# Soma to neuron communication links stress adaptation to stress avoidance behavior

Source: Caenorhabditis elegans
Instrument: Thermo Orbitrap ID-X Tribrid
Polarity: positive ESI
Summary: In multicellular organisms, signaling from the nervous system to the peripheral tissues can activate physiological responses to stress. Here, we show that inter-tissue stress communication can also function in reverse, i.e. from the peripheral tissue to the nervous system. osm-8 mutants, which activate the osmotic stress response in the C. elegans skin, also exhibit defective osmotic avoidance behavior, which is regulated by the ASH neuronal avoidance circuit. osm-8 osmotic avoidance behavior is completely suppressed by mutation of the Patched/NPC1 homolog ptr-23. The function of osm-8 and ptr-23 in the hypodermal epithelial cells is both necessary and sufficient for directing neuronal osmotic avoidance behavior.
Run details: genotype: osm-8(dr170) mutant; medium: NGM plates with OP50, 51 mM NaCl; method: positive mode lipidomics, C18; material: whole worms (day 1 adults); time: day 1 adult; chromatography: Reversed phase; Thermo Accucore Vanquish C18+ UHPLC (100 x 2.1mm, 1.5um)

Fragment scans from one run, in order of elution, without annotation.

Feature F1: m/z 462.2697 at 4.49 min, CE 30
383.0045  30; 271.9364  40; 164.0117  36;
97.0646  35; 88.1120  100

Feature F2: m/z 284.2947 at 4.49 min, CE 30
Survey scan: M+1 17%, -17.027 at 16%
284.2948  100; 163.5650  9; 152.3863  8;
83.5402  10; 69.4126  9

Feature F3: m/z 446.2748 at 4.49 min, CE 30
314.7439  23; 102.1270  34; 97.0647  26;
88.1121  100

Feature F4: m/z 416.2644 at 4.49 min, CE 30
365.3062  31; 332.8514  30; 261.7127  30;
212.1840  32; 123.1173  31; 88.1118  100;
74.0959  33; 59.0605  33

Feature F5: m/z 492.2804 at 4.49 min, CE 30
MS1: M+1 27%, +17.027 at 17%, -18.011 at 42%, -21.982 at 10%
230.1167  39; 230.0846  42; 221.0155  47;
102.1274  40; 97.0650  54; 88.1120  100;
76.9410  48; 59.0606  43

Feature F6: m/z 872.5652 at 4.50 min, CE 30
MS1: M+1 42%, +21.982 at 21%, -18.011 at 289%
872.5759  5; 184.0732  100; 184.0524  5;
102.0914  6

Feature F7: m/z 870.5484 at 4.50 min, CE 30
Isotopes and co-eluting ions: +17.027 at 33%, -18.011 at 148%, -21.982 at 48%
185.0764  5; 184.0732  100

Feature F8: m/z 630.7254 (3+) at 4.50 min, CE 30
1117.1248  43; 630.7241  60; 566.1011  38;
324.1439  42; 216.1226  100

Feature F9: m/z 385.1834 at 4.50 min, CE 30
374.6730  58; 235.9057  45; 193.0851  55;
184.0733  67; 102.1279  55; 97.0650  100;
89.9302  49; 59.0603  61

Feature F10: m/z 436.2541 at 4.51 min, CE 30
420.7136  43; 149.0234  100; 123.0801  43;
58.0317  38

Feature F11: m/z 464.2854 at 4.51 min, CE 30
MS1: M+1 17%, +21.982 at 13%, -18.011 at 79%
273.7003  68; 175.7892  63; 109.0642  63;
88.1121  100; 69.0001  59

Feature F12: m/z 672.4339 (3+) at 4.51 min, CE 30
982.5945  11; 917.0657  9; 868.5538  10;
860.0664  13; 768.4586  9; 672.4346  100;
601.3929  18; 601.0577  21; 568.3636  12;
567.3595  13; 533.3343  16; 485.2846  22;
476.8194  11; 476.3200  14; 432.7861  12;
426.7747  11; 426.2705  10; 375.7649  9;
334.7278  18; 325.7198  10; 298.2018  11;
285.1823  16; 284.1859  16; 217.1255  10;
216.1229  62; 202.1073  44; 184.0730  9;
166.1590  11

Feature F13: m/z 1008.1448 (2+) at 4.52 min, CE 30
1834.1333  8; 1833.1281  10; 1832.1085  13;
1719.0854  13; 1718.0957  10; 1435.8918  8;
1434.9081  9; 1151.7388  8; 1051.6512  9;
1008.1454  100; 901.5854  12; 901.0878  9;
801.0367  9; 768.4611  8; 759.9948  11;
759.4933  8; 659.4438  8; 567.3629  9;
499.3004  13; 485.2855  10; 467.3481  8;
385.2718  17; 298.2010  21; 285.1803  24;
284.1862  17; 216.1230  48; 202.1072  22;
166.1591  24

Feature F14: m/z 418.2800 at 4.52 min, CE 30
239.9852  30; 169.0843  32; 102.1279  37;
101.9830  31; 99.0434  31; 88.1118  100;
59.0603  40

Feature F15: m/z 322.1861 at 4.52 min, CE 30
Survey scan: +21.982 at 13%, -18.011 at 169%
310.4375  98; 171.4716  100; 52.4170  96

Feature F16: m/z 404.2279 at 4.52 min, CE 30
192.7983  21; 166.0231  20; 145.0495  20;
88.1119  100

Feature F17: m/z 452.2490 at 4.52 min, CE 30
249.9009  35; 239.1490  71; 133.0863  100;
102.0909  54; 97.0642  41; 89.0597  85;
88.1123  38; 85.9326  35

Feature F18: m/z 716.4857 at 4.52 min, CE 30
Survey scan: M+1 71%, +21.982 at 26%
221.0422  5; 184.0732  100; 133.0861  6;
89.0593  9

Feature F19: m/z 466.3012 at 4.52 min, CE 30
448.3185  17; 312.3268  40; 294.3156  100;
155.0104  7

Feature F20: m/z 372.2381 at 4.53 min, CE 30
132.0255  28; 88.1120  100; 61.9754  27

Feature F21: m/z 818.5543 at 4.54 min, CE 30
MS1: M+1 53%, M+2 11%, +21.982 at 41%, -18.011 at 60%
184.0732  100; 86.0963  4

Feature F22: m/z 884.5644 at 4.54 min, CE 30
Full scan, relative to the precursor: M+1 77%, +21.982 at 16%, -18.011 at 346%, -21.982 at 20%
884.5684  5; 807.3306  5; 767.2900  5;
689.2417  6; 184.0731  100; 184.0522  4;
119.0851  12

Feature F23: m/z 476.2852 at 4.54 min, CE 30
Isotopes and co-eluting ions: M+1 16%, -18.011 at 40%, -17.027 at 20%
384.3992  68; 363.1276  65; 261.1236  77;
137.1159  72; 102.1271  73; 102.0915  82;
88.1120  100

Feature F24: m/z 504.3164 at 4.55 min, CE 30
379.6618  42; 334.7294  49; 284.1852  49;
216.1228  73; 202.1080  74; 137.8197  35;
123.1169  100; 121.1011  33; 102.0913  84;
88.1117  92; 84.8779  40; 59.0604  56

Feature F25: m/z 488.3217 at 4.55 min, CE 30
445.2682  60; 179.2159  42; 102.1277  47;
88.1120  100; 59.0603  60

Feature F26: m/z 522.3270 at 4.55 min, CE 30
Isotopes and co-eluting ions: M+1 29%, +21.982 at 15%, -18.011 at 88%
355.1378  63; 88.1120  100; 82.0773  66;
65.2648  60

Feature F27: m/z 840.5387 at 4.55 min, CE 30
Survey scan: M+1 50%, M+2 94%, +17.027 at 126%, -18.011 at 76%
840.5339  5; 657.4623  6; 184.0732  100

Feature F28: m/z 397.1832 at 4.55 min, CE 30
204.3015  83; 169.0876  73; 130.4480  74;
109.1007  86; 106.5292  90; 64.7169  82;
59.1831  80; 58.1416  100; 57.1390  84

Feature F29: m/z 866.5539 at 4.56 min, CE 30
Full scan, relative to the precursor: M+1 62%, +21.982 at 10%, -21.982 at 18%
866.5546  4; 683.4751  4; 184.0732  100

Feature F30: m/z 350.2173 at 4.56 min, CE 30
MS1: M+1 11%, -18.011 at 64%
242.8039  76; 158.0583  75; 97.0650  100;
74.7300  80; 73.7367  77; 52.4106  75
